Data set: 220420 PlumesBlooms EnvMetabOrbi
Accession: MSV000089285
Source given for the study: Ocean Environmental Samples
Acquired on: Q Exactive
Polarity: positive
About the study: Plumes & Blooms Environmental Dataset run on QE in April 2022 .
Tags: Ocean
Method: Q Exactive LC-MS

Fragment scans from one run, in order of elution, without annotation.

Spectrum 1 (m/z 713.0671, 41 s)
```
m/z=88.0638 | ab=12
m/z=177.0436 | ab=57
m/z=179.0408 | ab=60
m/z=181.0377 | ab=14
m/z=230.0467 | ab=5
m/z=232.0436 | ab=10
m/z=283.0501 | ab=43
m/z=285.0472 | ab=100
m/z=287.0441 | ab=60
m/z=289.0416 | ab=9
m/z=336.0544 | ab=4
m/z=338.0505 | ab=17
m/z=340.0475 | ab=14
```

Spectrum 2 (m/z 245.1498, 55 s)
```
m/z=80.9480 | ab=7
m/z=98.0602 | ab=5
m/z=100.8612 | ab=5
m/z=102.0554 | ab=7
m/z=116.0707 | ab=20
m/z=153.0914 | ab=8
m/z=167.0895 | ab=6
m/z=185.0929 | ab=6
m/z=186.1009 | ab=11
m/z=200.0931 | ab=6
m/z=227.0490 | ab=6
m/z=245.1479 | ab=100
```

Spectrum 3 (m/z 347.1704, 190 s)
```
m/z=79.0545 | ab=40
m/z=81.0700 | ab=46
m/z=83.0494 | ab=80
m/z=89.0596 | ab=45
m/z=95.0492 | ab=50
m/z=97.0648 | ab=85
m/z=99.0443 | ab=46
m/z=105.0697 | ab=60
m/z=107.0857 | ab=54
m/z=109.0648 | ab=88
m/z=111.0441 | ab=96
m/z=123.0804 | ab=42
m/z=125.0596 | ab=39
m/z=127.0393 | ab=49
m/z=133.0651 | ab=71
m/z=135.0807 | ab=85
m/z=137.0597 | ab=53
m/z=138.0549 | ab=61
m/z=151.0756 | ab=39
m/z=153.0547 | ab=67
m/z=179.0700 | ab=40
m/z=226.1083 | ab=48
m/z=249.2047 | ab=45
m/z=259.1151 | ab=48
m/z=294.1032 | ab=47
m/z=312.1142 | ab=94
m/z=329.1125 | ab=66
m/z=329.1511 | ab=100
```

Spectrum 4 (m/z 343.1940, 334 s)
```
m/z=79.0545 | ab=16
m/z=81.0701 | ab=19
m/z=91.0542 | ab=11
m/z=93.0700 | ab=16
m/z=95.0856 | ab=17
m/z=105.0700 | ab=12
m/z=107.0857 | ab=16
m/z=119.0856 | ab=15
m/z=121.1009 | ab=8
m/z=123.0806 | ab=8
m/z=131.0860 | ab=10
m/z=133.1011 | ab=10
m/z=135.0805 | ab=9
m/z=149.0960 | ab=9
m/z=163.0756 | ab=8
m/z=187.0753 | ab=10
m/z=205.0862 | ab=9
m/z=219.1019 | ab=11
m/z=225.9998 | ab=9
m/z=228.0146 | ab=11
m/z=233.0813 | ab=12
m/z=247.0968 | ab=9
m/z=265.1055 | ab=11
m/z=283.1540 | ab=9
m/z=308.1201 | ab=8
m/z=308.1568 | ab=9
m/z=326.1341 | ab=9
m/z=343.1945 | ab=100
```

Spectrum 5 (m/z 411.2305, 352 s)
```
m/z=95.0491 | ab=12
m/z=109.0649 | ab=14
m/z=119.0856 | ab=12
m/z=121.0650 | ab=10
m/z=145.1012 | ab=10
m/z=157.1011 | ab=12
m/z=159.1174 | ab=10
m/z=199.1123 | ab=9
m/z=227.1068 | ab=10
m/z=229.1224 | ab=12
m/z=241.1220 | ab=11
m/z=273.1128 | ab=11
m/z=287.1286 | ab=10
m/z=301.1439 | ab=13
m/z=315.1222 | ab=14
m/z=315.1596 | ab=13
m/z=330.1403 | ab=10
m/z=333.1333 | ab=10
m/z=348.1507 | ab=11
m/z=362.1283 | ab=9
m/z=375.1819 | ab=10
m/z=376.1413 | ab=20
m/z=376.1910 | ab=15
m/z=379.1420 | ab=12
m/z=393.1563 | ab=11
m/z=394.1478 | ab=17
m/z=394.1939 | ab=10
m/z=411.2307 | ab=100
```

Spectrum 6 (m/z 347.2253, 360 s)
```
m/z=81.0700 | ab=10
m/z=83.0491 | ab=6
m/z=83.0855 | ab=6
m/z=93.0696 | ab=10
m/z=95.0491 | ab=6
m/z=95.0855 | ab=9
m/z=97.1014 | ab=8
m/z=105.0697 | ab=7
m/z=109.0650 | ab=8
m/z=109.1011 | ab=6
m/z=119.0856 | ab=12
m/z=121.1010 | ab=5
m/z=131.0852 | ab=5
m/z=133.1013 | ab=6
m/z=145.1031 | ab=8
m/z=147.0802 | ab=5
m/z=147.1169 | ab=6
m/z=157.1015 | ab=6
m/z=189.1638 | ab=6
m/z=227.1070 | ab=6
m/z=255.1111 | ab=10
m/z=283.1074 | ab=6
m/z=311.1645 | ab=5
m/z=312.1524 | ab=5
m/z=315.1330 | ab=15
m/z=329.1376 | ab=8
m/z=329.1760 | ab=7
m/z=347.2253 | ab=100
```

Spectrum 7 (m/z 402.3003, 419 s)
```
m/z=107.0854 | ab=5
m/z=112.1123 | ab=5
m/z=177.0913 | ab=7
m/z=219.1020 | ab=6
m/z=229.1222 | ab=7
m/z=233.1180 | ab=5
m/z=247.0966 | ab=7
m/z=247.1326 | ab=6
m/z=257.1175 | ab=7
m/z=275.0925 | ab=5
m/z=275.1288 | ab=9
m/z=279.1241 | ab=6
m/z=289.1441 | ab=10
m/z=293.1025 | ab=8
m/z=293.1388 | ab=6
m/z=303.1232 | ab=7
m/z=307.1186 | ab=7
m/z=307.1551 | ab=12
m/z=317.1393 | ab=6
m/z=321.1341 | ab=5
m/z=321.1644 | ab=5
m/z=335.1133 | ab=5
m/z=335.1498 | ab=16
m/z=349.1647 | ab=5
m/z=353.1237 | ab=7
m/z=353.1608 | ab=10
m/z=367.1776 | ab=9
m/z=402.3019 | ab=100
```

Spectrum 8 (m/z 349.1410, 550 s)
```
m/z=93.0693 | ab=9
m/z=95.0487 | ab=7
m/z=107.0855 | ab=13
m/z=109.0642 | ab=11
m/z=109.1007 | ab=6
m/z=119.0847 | ab=10
m/z=121.0644 | ab=7
m/z=121.1008 | ab=7
m/z=131.0854 | ab=7
m/z=133.1003 | ab=9
m/z=135.0795 | ab=11
m/z=147.1162 | ab=8
m/z=149.0957 | ab=7
m/z=157.1004 | ab=8
m/z=159.1168 | ab=7
m/z=161.0952 | ab=7
m/z=169.1000 | ab=7
m/z=173.0953 | ab=7
m/z=215.1048 | ab=8
m/z=223.0923 | ab=9
m/z=229.1208 | ab=9
m/z=257.1154 | ab=8
m/z=271.1664 | ab=10
m/z=289.1412 | ab=9
m/z=299.1617 | ab=11
m/z=317.1361 | ab=8
m/z=331.1875 | ab=19
m/z=349.1383 | ab=100
```

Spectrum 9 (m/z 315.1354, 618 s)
```
m/z=81.0699 | ab=83
m/z=95.0856 | ab=100
m/z=105.0697 | ab=61
m/z=107.0856 | ab=57
m/z=109.0648 | ab=97
m/z=109.1011 | ab=76
m/z=117.0699 | ab=51
m/z=119.0854 | ab=62
m/z=121.0646 | ab=50
m/z=121.1011 | ab=84
m/z=131.0853 | ab=83
m/z=133.1010 | ab=54
m/z=145.1015 | ab=100
m/z=149.0598 | ab=62
m/z=159.1166 | ab=70
m/z=171.1169 | ab=59
m/z=173.1321 | ab=52
m/z=199.1117 | ab=51
m/z=201.1274 | ab=97
m/z=213.1275 | ab=51
m/z=217.1594 | ab=65
m/z=237.1629 | ab=52
m/z=241.1223 | ab=56
m/z=255.1741 | ab=76
m/z=283.1691 | ab=70
m/z=297.1857 | ab=87
m/z=297.3338 | ab=53
m/z=315.1345 | ab=78
```
